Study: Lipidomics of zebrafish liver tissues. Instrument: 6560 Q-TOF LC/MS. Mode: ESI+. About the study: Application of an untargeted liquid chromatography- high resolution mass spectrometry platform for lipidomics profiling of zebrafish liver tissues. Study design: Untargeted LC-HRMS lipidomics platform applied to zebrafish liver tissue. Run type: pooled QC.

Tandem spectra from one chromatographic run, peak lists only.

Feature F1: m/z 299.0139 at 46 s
135.003 ... 1.00
155.067 ... 0.04
217.006 ... 0.16
225.069 ... 0.57

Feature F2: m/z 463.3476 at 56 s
60.065 ... 1.00
100.111 ... 0.08
201.128 ... 0.66
299.958 ... 0.28
380.910 ... 0.12
405.228 ... 0.26
455.326 ... 0.92

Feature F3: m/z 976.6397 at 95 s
507.295 ... 0.21
508.296 ... 1.00
742.962 ... 0.19
937.063 ... 0.06

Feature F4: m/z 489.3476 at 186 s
121.065 ... 0.36
123.115 ... 0.59
165.094 ... 0.90
283.114 ... 0.26
327.231 ... 0.13
360.212 ... 0.11
371.158 ... 0.07
373.123 ... 0.22
453.225 ... 1.00
454.222 ... 0.24

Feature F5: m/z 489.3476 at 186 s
82.944 ... 0.13
89.060 ... 0.34
165.091 ... 0.27
207.173 ... 0.19
223.144 ... 0.09
278.219 ... 0.32
301.147 ... 0.09
325.040 ... 0.09
345.206 ... 0.17
397.205 ... 0.11
472.338 ... 1.00

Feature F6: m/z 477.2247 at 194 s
152.074 ... 1.00
181.086 ... 0.34
237.143 ... 0.55
241.142 ... 0.26
247.132 ... 0.19
373.163 ... 0.81
403.195 ... 0.73
459.227 ... 0.16

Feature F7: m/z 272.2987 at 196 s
86.095 ... 0.34
139.000 ... 0.41
159.116 ... 0.38
215.147 ... 0.11
254.201 ... 0.27
255.216 ... 0.10
272.296 ... 1.00

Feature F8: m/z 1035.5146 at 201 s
73.064 ... 0.33
109.030 ... 0.07
210.115 ... 0.07
227.086 ... 1.00
281.172 ... 0.73
511.220 ... 0.41
565.315 ... 0.13
795.361 ... 0.42
796.369 ... 0.05
931.520 ... 0.14
983.368 ... 0.19

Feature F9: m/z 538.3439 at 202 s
90.091 ... 0.11
139.109 ... 0.10
175.111 ... 0.07
223.066 ... 0.12
281.174 ... 1.00
341.173 ... 0.19
355.071 ... 0.23
503.106 ... 0.05
504.369 ... 0.05
521.305 ... 0.08
522.313 ... 0.04

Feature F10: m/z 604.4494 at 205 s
89.061 ... 0.18
121.102 ... 0.80
121.131 ... 0.05
135.080 ... 0.38
311.189 ... 0.16
402.092 ... 0.21
453.337 ... 0.49
525.885 ... 0.52
526.892 ... 0.25
569.337 ... 0.13
604.444 ... 1.00

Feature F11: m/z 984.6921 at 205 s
89.062 ... 0.04
91.053 ... 0.19
327.186 ... 0.05
393.209 ... 0.11
592.825 ... 0.07
613.359 ... 0.13
984.683 ... 1.00

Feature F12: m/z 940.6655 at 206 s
89.058 ... 0.22
131.070 ... 0.36
227.123 ... 0.13
309.189 ... 0.10
828.834 ... 0.08
923.304 ... 0.20
940.653 ... 1.00

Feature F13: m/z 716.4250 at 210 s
135.080 ... 1.00
147.101 ... 0.26
173.099 ... 0.10
227.084 ... 0.10
281.182 ... 0.28
297.147 ... 0.27
325.177 ... 0.44
459.249 ... 0.20
565.316 ... 0.35
613.301 ... 0.25
708.474 ... 0.25

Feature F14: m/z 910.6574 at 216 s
89.060 ... 0.13
456.136 ... 0.06
518.318 ... 0.05
857.050 ... 0.17
910.645 ... 1.00

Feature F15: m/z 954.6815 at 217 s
87.041 ... 0.07
481.291 ... 0.07
600.324 ... 0.05
790.283 ... 0.16
954.678 ... 1.00

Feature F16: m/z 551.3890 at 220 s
86.094 ... 0.09
95.084 ... 0.02
104.069 ... 0.07
104.107 ... 0.42
137.055 ... 0.03
184.129 ... 0.05
333.187 ... 0.02
387.972 ... 0.06
435.281 ... 0.02
492.305 ... 0.26
551.382 ... 1.00

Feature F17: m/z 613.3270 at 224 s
68.058 ... 0.07
86.096 ... 0.20
262.229 ... 0.14
328.325 ... 0.06
371.098 ... 0.11
415.255 ... 0.13
531.271 ... 0.05
531.314 ... 1.00
532.319 ... 0.06
553.286 ... 0.07
613.319 ... 0.29

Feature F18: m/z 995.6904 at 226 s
446.146 ... 0.07
448.281 ... 0.17
509.336 ... 1.00
510.335 ... 0.08
545.340 ... 0.03
589.230 ... 0.15
643.376 ... 0.11
734.177 ... 0.07
904.626 ... 0.11
915.042 ... 0.10
976.503 ... 0.09

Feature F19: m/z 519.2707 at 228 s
100.112 ... 0.21
104.110 ... 0.06
105.109 ... 0.08
137.060 ... 0.10
146.980 ... 0.08
519.263 ... 1.00

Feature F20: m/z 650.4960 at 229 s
125.096 ... 0.16
184.073 ... 0.25
205.160 ... 0.13
211.096 ... 0.09
282.279 ... 0.20
307.262 ... 1.00
308.266 ... 0.07
384.242 ... 0.10
453.208 ... 0.06

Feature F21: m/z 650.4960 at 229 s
101.078 ... 0.35
133.087 ... 0.10
307.262 ... 1.00
308.267 ... 0.21
339.288 ... 0.28
342.299 ... 0.37
345.171 ... 0.15
418.278 ... 0.14
633.452 ... 0.65
642.392 ... 0.06

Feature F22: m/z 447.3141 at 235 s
191.107 ... 0.11
209.117 ... 0.11
342.021 ... 0.28
356.076 ... 0.05
432.093 ... 0.18
447.308 ... 1.00

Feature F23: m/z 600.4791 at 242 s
89.059 ... 1.00
101.062 ... 0.09
133.091 ... 0.09
175.095 ... 0.05
249.185 ... 0.05
311.278 ... 0.16
336.225 ... 0.10
425.323 ... 0.08
560.284 ... 0.13
600.471 ... 0.14

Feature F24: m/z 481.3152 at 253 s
98.983 ... 0.22
155.008 ... 0.19
251.121 ... 0.16
310.307 ... 0.04
323.183 ... 0.10
340.940 ... 0.06
341.305 ... 1.00
421.267 ... 0.04
463.451 ... 0.07
464.315 ... 0.03
481.308 ... 0.28

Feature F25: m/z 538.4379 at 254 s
73.066 ... 0.39
74.070 ... 0.21
89.060 ... 0.13
135.083 ... 0.12
156.949 ... 0.21
173.099 ... 0.09
175.111 ... 0.07
209.120 ... 0.21
226.971 ... 0.23
281.175 ... 1.00
283.264 ... 0.27
431.236 ... 0.10
521.404 ... 0.07
538.434 ... 0.08

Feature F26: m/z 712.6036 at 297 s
89.060 ... 1.00
169.086 ... 0.10
577.519 ... 0.22

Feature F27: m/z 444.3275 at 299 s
73.046 ... 0.49
92.060 ... 0.23
121.103 ... 0.09
147.066 ... 0.34
161.094 ... 0.08
164.920 ... 0.18
207.032 ... 0.15
221.081 ... 0.07
223.060 ... 0.14
266.999 ... 0.18
271.157 ... 0.06
341.018 ... 1.00
355.067 ... 0.57
429.088 ... 0.52

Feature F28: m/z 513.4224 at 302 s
99.044 ... 0.52
186.995 ... 0.72
253.164 ... 0.35
306.943 ... 0.88
328.207 ... 1.00

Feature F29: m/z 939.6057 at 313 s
139.075 ... 0.17
189.164 ... 0.59
223.147 ... 1.00
661.420 ... 0.27
761.525 ... 0.67
921.682 ... 0.28

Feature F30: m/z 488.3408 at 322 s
98.071 ... 0.57
327.249 ... 0.61
327.627 ... 0.22
359.206 ... 1.00

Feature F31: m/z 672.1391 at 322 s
89.057 ... 0.21
147.066 ... 0.32
207.031 ... 0.12
223.064 ... 0.68
281.049 ... 0.45
341.018 ... 0.11
356.283 ... 0.15
415.036 ... 1.00
416.036 ... 0.21
461.951 ... 0.08
474.995 ... 0.10
536.537 ... 0.11
549.981 ... 0.06
550.025 ... 0.28

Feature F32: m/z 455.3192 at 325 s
71.086 ... 0.38
106.964 ... 0.03
211.098 ... 0.13
229.077 ... 0.09
455.314 ... 1.00

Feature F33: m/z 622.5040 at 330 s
93.070 ... 0.30
173.039 ... 0.29
223.066 ... 0.15
246.136 ... 0.19
339.289 ... 1.00
410.294 ... 0.15
432.068 ... 0.43
491.028 ... 0.23
503.110 ... 0.09
525.893 ... 0.22
540.369 ... 0.21

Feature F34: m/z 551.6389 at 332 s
73.046 ... 0.08
207.035 ... 0.07
223.064 ... 0.37
266.996 ... 0.09
281.050 ... 0.71
341.018 ... 0.21
355.071 ... 1.00
403.189 ... 0.09
413.059 ... 0.15
429.090 ... 0.14
443.061 ... 0.08
469.325 ... 0.12
533.532 ... 0.22
551.634 ... 0.70

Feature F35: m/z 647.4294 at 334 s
353.262 ... 0.09
503.465 ... 0.04
527.898 ... 0.21
541.151 ... 0.15
591.354 ... 0.06
647.424 ... 1.00

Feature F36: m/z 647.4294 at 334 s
100.111 ... 0.12
263.235 ... 0.07
291.224 ... 0.16
385.279 ... 0.14
647.423 ... 1.00

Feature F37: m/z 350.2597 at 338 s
61.010 ... 0.29
104.992 ... 1.00
109.029 ... 0.20
152.100 ... 0.11
171.120 ... 0.19
180.895 ... 0.11
186.992 ... 0.22
234.187 ... 0.05
268.124 ... 0.18

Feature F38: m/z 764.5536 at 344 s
147.115 ... 0.08
151.146 ... 0.07
184.073 ... 0.11
195.004 ... 1.00
209.117 ... 0.05
299.264 ... 0.07
416.840 ... 0.02
493.253 ... 0.04
572.992 ... 0.04
682.500 ... 0.03
764.543 ... 0.31

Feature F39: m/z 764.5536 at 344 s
195.003 ... 0.13
723.917 ... 0.05
730.133 ... 0.06
764.543 ... 1.00

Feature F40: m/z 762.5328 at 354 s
184.075 ... 0.59
281.052 ... 0.16
341.018 ... 0.34
355.069 ... 0.31
356.073 ... 0.26
357.069 ... 0.51
372.097 ... 0.16
373.100 ... 0.22
429.091 ... 0.23
431.086 ... 0.16
447.117 ... 0.23
621.487 ... 1.00
622.490 ... 0.23
762.534 ... 0.41

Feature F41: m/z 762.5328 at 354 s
184.073 ... 0.46
355.070 ... 0.74
356.069 ... 0.46
357.068 ... 0.46
371.101 ... 0.26
372.100 ... 1.00
373.098 ... 0.59
374.102 ... 0.26
429.086 ... 0.40
445.121 ... 0.23
446.123 ... 0.31
447.120 ... 0.42
621.487 ... 0.95
762.538 ... 0.85

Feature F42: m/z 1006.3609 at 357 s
100.112 ... 1.00
203.129 ... 0.12
236.168 ... 0.05
449.124 ... 0.06
986.159 ... 0.03
1006.352 ... 0.09

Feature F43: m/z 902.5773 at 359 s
83.086 ... 0.10
131.084 ... 0.33
448.280 ... 0.05
549.143 ... 0.22
570.402 ... 0.15
579.298 ... 0.12
621.077 ... 0.14
625.513 ... 0.08
642.552 ... 0.14
719.508 ... 0.07
720.512 ... 0.03
843.487 ... 0.11
853.447 ... 0.04
902.565 ... 1.00

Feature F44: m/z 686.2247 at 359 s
73.047 ... 0.16
223.067 ... 0.41
225.113 ... 0.13
266.997 ... 0.11
281.051 ... 0.11
282.052 ... 0.09
341.013 ... 0.31
355.068 ... 1.00
356.074 ... 0.10
371.104 ... 0.09
402.888 ... 0.12
429.088 ... 0.44

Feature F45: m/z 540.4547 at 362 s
60.081 ... 0.31
177.110 ... 0.40
284.207 ... 0.05
327.202 ... 1.00
328.213 ... 0.24
421.040 ... 0.14
432.079 ... 0.07
523.417 ... 0.82

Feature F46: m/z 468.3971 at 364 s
85.099 ... 0.70
89.062 ... 0.37
133.084 ... 0.25
283.172 ... 1.00
284.267 ... 0.12
387.098 ... 0.13

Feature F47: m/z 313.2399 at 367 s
123.080 ... 0.47
313.237 ... 1.00

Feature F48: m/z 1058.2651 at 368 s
281.047 ... 0.33
355.070 ... 0.14
371.098 ... 0.28
400.986 ... 0.21
446.125 ... 0.18
490.067 ... 0.33
503.112 ... 0.13
563.073 ... 0.16
654.133 ... 0.43
711.107 ... 0.14
727.151 ... 0.20
828.551 ... 0.38
1023.211 ... 0.09
1058.257 ... 1.00

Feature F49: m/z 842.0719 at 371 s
83.084 ... 0.07
86.096 ... 0.28
146.979 ... 0.10
645.483 ... 0.23
646.485 ... 0.14
671.500 ... 0.36
672.503 ... 0.11
769.476 ... 0.58
770.484 ... 0.31
795.495 ... 0.28
796.489 ... 0.09
828.549 ... 1.00
829.552 ... 0.73
830.562 ... 0.08

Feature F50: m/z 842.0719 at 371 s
645.483 ... 0.03
656.574 ... 0.02
769.483 ... 0.10
770.473 ... 0.02
771.498 ... 0.04
772.471 ... 0.04
795.497 ... 0.04
796.489 ... 0.02
797.498 ... 0.02
828.552 ... 1.00
829.555 ... 0.67
830.024 ... 0.03
830.554 ... 0.12
830.596 ... 0.04

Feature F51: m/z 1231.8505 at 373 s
139.074 ... 0.06
183.101 ... 0.14
198.087 ... 0.04
645.486 ... 0.08
769.476 ... 0.06
771.497 ... 0.04
804.540 ... 0.01
820.583 ... 0.10
828.552 ... 1.00
829.555 ... 0.46
830.561 ... 0.07
1148.741 ... 0.01

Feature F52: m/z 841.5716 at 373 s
146.982 ... 0.22
184.072 ... 0.08
645.486 ... 0.27
646.490 ... 0.09
671.500 ... 0.15
672.500 ... 0.19
673.513 ... 0.08
769.473 ... 0.50
770.482 ... 0.26
782.560 ... 0.11
795.496 ... 0.60
796.487 ... 0.11
828.549 ... 1.00
829.557 ... 0.47

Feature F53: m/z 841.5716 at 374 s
86.096 ... 0.05
146.981 ... 0.04
645.483 ... 0.02
659.509 ... 0.02
671.510 ... 0.04
705.417 ... 0.02
769.480 ... 0.07
783.573 ... 0.05
795.490 ... 0.06
828.549 ... 1.00
828.939 ... 0.03
829.556 ... 0.48
830.568 ... 0.07
841.578 ... 0.06

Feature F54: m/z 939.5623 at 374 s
282.056 ... 0.46
283.048 ... 0.44
431.085 ... 0.31
603.540 ... 0.25
647.480 ... 0.23
671.500 ... 0.41
727.552 ... 0.25
795.497 ... 0.58
808.570 ... 0.34
834.501 ... 0.28
854.563 ... 0.85
855.571 ... 1.00
857.590 ... 0.38
939.576 ... 0.63

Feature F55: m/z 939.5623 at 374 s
603.526 ... 1.00
700.087 ... 0.29
773.086 ... 0.42
844.845 ... 0.10
854.564 ... 0.45
855.562 ... 0.37
863.130 ... 0.20
871.535 ... 0.29
885.693 ... 0.22
903.794 ... 0.38
910.550 ... 0.42

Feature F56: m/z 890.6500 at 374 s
184.074 ... 0.66
342.013 ... 0.09
577.133 ... 0.06
754.194 ... 0.07
780.548 ... 0.05
805.549 ... 0.11
808.487 ... 0.80
809.484 ... 0.34
830.566 ... 0.09
831.583 ... 0.07
832.356 ... 0.06
832.583 ... 1.00
833.590 ... 0.27
855.561 ... 0.09

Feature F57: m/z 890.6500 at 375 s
184.072 ... 0.09
549.049 ... 0.08
726.568 ... 0.05
808.485 ... 0.14
810.489 ... 0.06
828.552 ... 0.08
831.563 ... 0.11
832.585 ... 1.00
833.583 ... 0.26
838.505 ... 0.05

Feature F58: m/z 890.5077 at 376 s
184.074 ... 0.32
268.994 ... 0.15
749.497 ... 0.06
759.567 ... 0.08
780.553 ... 0.04
781.540 ... 0.11
808.482 ... 0.16
809.491 ... 0.04
832.585 ... 1.00
833.090 ... 0.14
833.591 ... 0.19
867.533 ... 0.09

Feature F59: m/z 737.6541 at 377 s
184.073 ... 1.00
720.627 ... 0.09

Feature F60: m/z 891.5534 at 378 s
74.094 ... 0.12
183.099 ... 0.14
355.076 ... 0.19
780.554 ... 0.11
787.114 ... 0.10
806.566 ... 0.29
810.481 ... 0.27
833.597 ... 0.19
834.509 ... 0.04
834.596 ... 0.17
891.543 ... 1.00

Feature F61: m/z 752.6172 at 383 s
124.999 ... 0.02
184.073 ... 1.00
185.074 ... 0.03
352.236 ... 0.02
463.291 ... 0.03
611.500 ... 0.01
734.549 ... 0.03
750.561 ... 0.01
752.606 ... 0.58

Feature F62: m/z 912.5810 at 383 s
281.048 ... 0.22
297.080 ... 0.17
355.070 ... 0.28
357.066 ... 0.14
359.058 ... 0.17
373.094 ... 0.28
429.084 ... 0.30
430.086 ... 0.18
447.116 ... 0.20
449.120 ... 0.23
553.021 ... 0.25
810.504 ... 0.19
830.565 ... 1.00
912.573 ... 0.14

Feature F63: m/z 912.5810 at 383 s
225.039 ... 0.32
299.078 ... 0.20
343.017 ... 0.22
355.065 ... 0.43
356.071 ... 0.39
374.098 ... 0.39
447.118 ... 0.53
505.104 ... 0.23
782.545 ... 0.27
827.492 ... 0.20
830.568 ... 1.00
831.583 ... 0.34
844.588 ... 0.22
877.036 ... 0.20

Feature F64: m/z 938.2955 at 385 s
221.084 ... 0.07
223.065 ... 0.09
237.078 ... 0.41
238.080 ... 0.13
281.052 ... 0.12
341.018 ... 0.12
355.069 ... 0.62
371.097 ... 0.21
372.097 ... 0.14
429.091 ... 0.30
445.119 ... 0.09
797.510 ... 0.13
819.574 ... 0.08
856.583 ... 1.00

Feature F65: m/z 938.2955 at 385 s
207.032 ... 0.15
207.073 ... 0.14
297.083 ... 0.19
341.017 ... 0.12
355.067 ... 0.52
371.102 ... 0.67
388.396 ... 0.13
429.087 ... 0.89
430.089 ... 0.23
445.118 ... 0.34
520.136 ... 0.11
603.533 ... 0.14
607.130 ... 0.12
856.584 ... 1.00

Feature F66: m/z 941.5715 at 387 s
357.067 ... 0.14
373.100 ... 0.15
388.963 ... 0.14
431.089 ... 0.11
432.090 ... 0.12
447.116 ... 0.22
573.485 ... 0.11
673.520 ... 0.12
782.561 ... 0.14
797.515 ... 0.34
799.512 ... 0.12
856.583 ... 1.00
857.583 ... 0.48
941.559 ... 0.50

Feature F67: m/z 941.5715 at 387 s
86.094 ... 0.09
131.106 ... 0.06
307.223 ... 0.11
355.074 ... 0.07
356.068 ... 0.05
373.106 ... 0.04
504.112 ... 0.05
579.133 ... 0.08
782.562 ... 0.05
797.510 ... 0.14
856.578 ... 0.11
892.236 ... 0.07
900.481 ... 0.04
941.560 ... 1.00

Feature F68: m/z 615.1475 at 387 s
89.060 ... 0.10
148.068 ... 0.07
219.094 ... 0.06
222.087 ... 0.07
223.082 ... 0.12
224.083 ... 0.08
268.995 ... 0.10
283.049 ... 0.15
356.070 ... 0.09
357.068 ... 0.17
358.071 ... 0.26
359.064 ... 0.24
360.065 ... 0.12
615.140 ... 1.00

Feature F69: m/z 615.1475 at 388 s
221.087 ... 0.03
224.084 ... 0.08
267.999 ... 0.03
269.996 ... 0.04
284.046 ... 0.04
285.047 ... 0.03
286.050 ... 0.04
356.067 ... 0.04
357.069 ... 0.06
358.071 ... 0.20
359.065 ... 0.14
360.070 ... 0.05
582.123 ... 0.03
615.140 ... 1.00

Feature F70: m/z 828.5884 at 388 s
86.095 ... 0.32
146.979 ... 0.05
184.074 ... 1.00
623.534 ... 0.09
688.441 ... 0.11
769.502 ... 0.30
783.579 ... 0.06
790.554 ... 0.12
792.500 ... 0.04
799.521 ... 0.03
817.530 ... 0.07
824.554 ... 0.13

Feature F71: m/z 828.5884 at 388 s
177.076 ... 0.13
184.073 ... 1.00
318.166 ... 0.03
489.788 ... 0.14
638.095 ... 0.04
645.475 ... 0.19
651.132 ... 0.23
746.473 ... 0.14
753.604 ... 0.15
758.549 ... 0.11
782.561 ... 0.12
783.572 ... 0.05
824.555 ... 0.10

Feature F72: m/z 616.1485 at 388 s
73.048 ... 0.09
89.060 ... 0.21
267.998 ... 0.09
285.041 ... 0.08
331.964 ... 0.05
356.072 ... 0.06
357.065 ... 0.11
358.068 ... 0.08
359.064 ... 0.18
360.067 ... 0.09
421.026 ... 0.09
459.282 ... 0.09
583.131 ... 0.06
616.140 ... 1.00

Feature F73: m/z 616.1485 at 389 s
117.090 ... 0.04
133.088 ... 0.05
223.081 ... 0.10
224.085 ... 0.13
357.067 ... 0.10
359.067 ... 0.20
360.069 ... 0.07
361.069 ... 0.05
375.098 ... 0.06
415.254 ... 0.04
418.032 ... 0.14
459.275 ... 0.08
583.126 ... 0.04
616.139 ... 1.00

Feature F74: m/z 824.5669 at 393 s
547.131 ... 0.69
632.566 ... 0.31
746.472 ... 0.48
765.479 ... 1.00
766.534 ... 0.20
811.578 ... 0.43

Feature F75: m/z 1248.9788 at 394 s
115.083 ... 0.07
183.099 ... 0.08
583.118 ... 0.07
586.474 ... 0.09
586.515 ... 1.00
587.518 ... 0.10
685.435 ... 0.63
686.432 ... 0.10
696.078 ... 0.04
782.560 ... 0.27
783.571 ... 0.07
796.591 ... 0.03
836.512 ... 0.09
840.514 ... 0.03

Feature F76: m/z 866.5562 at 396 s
85.103 ... 0.12
184.076 ... 0.05
238.085 ... 0.13
475.006 ... 0.05
625.517 ... 0.10
749.519 ... 0.08
782.568 ... 0.29
784.570 ... 0.07
785.572 ... 0.05
808.588 ... 1.00
809.591 ... 0.09
834.588 ... 0.08

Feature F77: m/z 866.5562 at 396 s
281.052 ... 0.37
306.864 ... 0.54
403.985 ... 1.00
603.529 ... 0.43
647.504 ... 0.47
759.380 ... 0.30
782.570 ... 0.84
784.563 ... 0.79
808.584 ... 0.53

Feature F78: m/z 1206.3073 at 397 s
281.050 ... 0.15
299.083 ... 0.11
341.017 ... 0.28
355.069 ... 1.00
356.066 ... 0.23
371.103 ... 0.75
429.086 ... 0.20
445.121 ... 0.21
503.105 ... 0.08
505.088 ... 0.07
637.093 ... 0.11
782.567 ... 0.21
809.587 ... 0.07
859.152 ... 0.09

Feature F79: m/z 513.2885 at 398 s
133.089 ... 0.62
168.077 ... 0.52
209.137 ... 1.00
328.201 ... 0.99

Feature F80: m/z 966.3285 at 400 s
221.084 ... 0.25
281.047 ... 0.15
295.100 ... 0.10
341.015 ... 0.23
355.070 ... 1.00
371.100 ... 0.28
429.088 ... 0.69
430.086 ... 0.24
445.124 ... 0.11
475.007 ... 0.12
503.109 ... 0.18
519.142 ... 0.16
552.782 ... 0.22
884.616 ... 0.10

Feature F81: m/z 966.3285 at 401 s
94.072 ... 0.25
281.049 ... 0.93
341.013 ... 0.30
355.069 ... 1.00
371.100 ... 0.27
429.085 ... 0.56
430.096 ... 0.39
445.119 ... 0.66
503.108 ... 0.39
504.105 ... 0.27
519.135 ... 0.20
589.162 ... 0.18
847.072 ... 0.32
889.202 ... 0.26

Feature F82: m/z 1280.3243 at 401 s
60.057 ... 0.31
266.998 ... 0.31
281.053 ... 0.58
355.068 ... 1.00
356.070 ... 0.45
371.103 ... 0.50
415.035 ... 0.25
429.087 ... 0.48
445.112 ... 0.26
489.049 ... 0.27
519.133 ... 0.24
563.077 ... 0.23
653.122 ... 0.45
859.150 ... 0.30

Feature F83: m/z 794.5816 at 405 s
64.977 ... 0.13
86.099 ... 0.17
117.071 ... 0.16
137.095 ... 0.09
142.027 ... 0.13
184.075 ... 0.13
601.545 ... 0.06
652.541 ... 0.14
653.549 ... 1.00
654.548 ... 0.30
686.319 ... 0.17
735.542 ... 0.07
776.525 ... 0.06
777.511 ... 0.06

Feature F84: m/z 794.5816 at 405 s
83.086 ... 0.07
86.095 ... 0.19
200.854 ... 0.04
247.156 ... 0.06
356.295 ... 0.05
653.549 ... 1.00
654.549 ... 0.08
794.572 ... 0.58

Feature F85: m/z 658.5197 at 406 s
64.977 ... 0.22
109.101 ... 0.30
157.104 ... 0.16
161.117 ... 0.22
175.108 ... 0.30
178.115 ... 0.30
224.154 ... 0.36
283.203 ... 0.36
313.274 ... 1.00
314.276 ... 0.14
337.271 ... 0.20
385.268 ... 0.20
459.280 ... 0.14
623.490 ... 0.14

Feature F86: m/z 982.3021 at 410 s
73.047 ... 0.12
140.095 ... 0.11
223.065 ... 0.13
266.997 ... 0.19
281.051 ... 0.31
311.098 ... 0.11
341.017 ... 0.23
355.070 ... 1.00
371.101 ... 0.81
429.089 ... 0.55
430.090 ... 0.15
445.123 ... 0.16
503.106 ... 0.16
519.130 ... 0.26

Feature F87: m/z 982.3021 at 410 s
281.048 ... 0.13
355.070 ... 0.37
356.068 ... 0.13
371.102 ... 0.78
372.100 ... 0.26
429.087 ... 0.71
445.120 ... 0.36
446.125 ... 0.21
503.103 ... 0.12
521.112 ... 0.12
782.560 ... 0.13
811.591 ... 0.13
920.020 ... 0.29
982.287 ... 1.00

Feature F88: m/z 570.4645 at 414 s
89.060 ... 1.00
91.055 ... 0.11
99.042 ... 0.05
123.042 ... 0.16
133.086 ... 0.20
177.111 ... 0.21
183.137 ... 0.36
206.915 ... 0.07
267.058 ... 0.06
341.305 ... 0.13
371.223 ... 0.05
489.192 ... 0.05

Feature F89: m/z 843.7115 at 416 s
81.068 ... 0.17
95.087 ... 0.29
184.074 ... 0.36
265.256 ... 0.26
281.049 ... 0.31
433.093 ... 0.17
478.388 ... 0.23
496.403 ... 1.00
510.416 ... 0.62
526.404 ... 0.15
604.524 ... 0.16
702.541 ... 0.15
760.643 ... 0.27
792.676 ... 0.14

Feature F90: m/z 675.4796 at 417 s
80.948 ... 1.00
184.075 ... 0.17
299.232 ... 0.09
593.506 ... 0.02
599.570 ... 0.04
617.510 ... 0.10
618.508 ... 0.11

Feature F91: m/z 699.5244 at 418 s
73.048 ... 0.08
83.086 ... 0.06
89.005 ... 0.07
104.999 ... 0.08
111.115 ... 0.06
208.025 ... 0.03
222.085 ... 0.03
282.050 ... 0.03
311.239 ... 0.02
353.218 ... 0.03
429.304 ... 0.12
617.512 ... 1.00
618.515 ... 0.07
639.499 ... 0.02
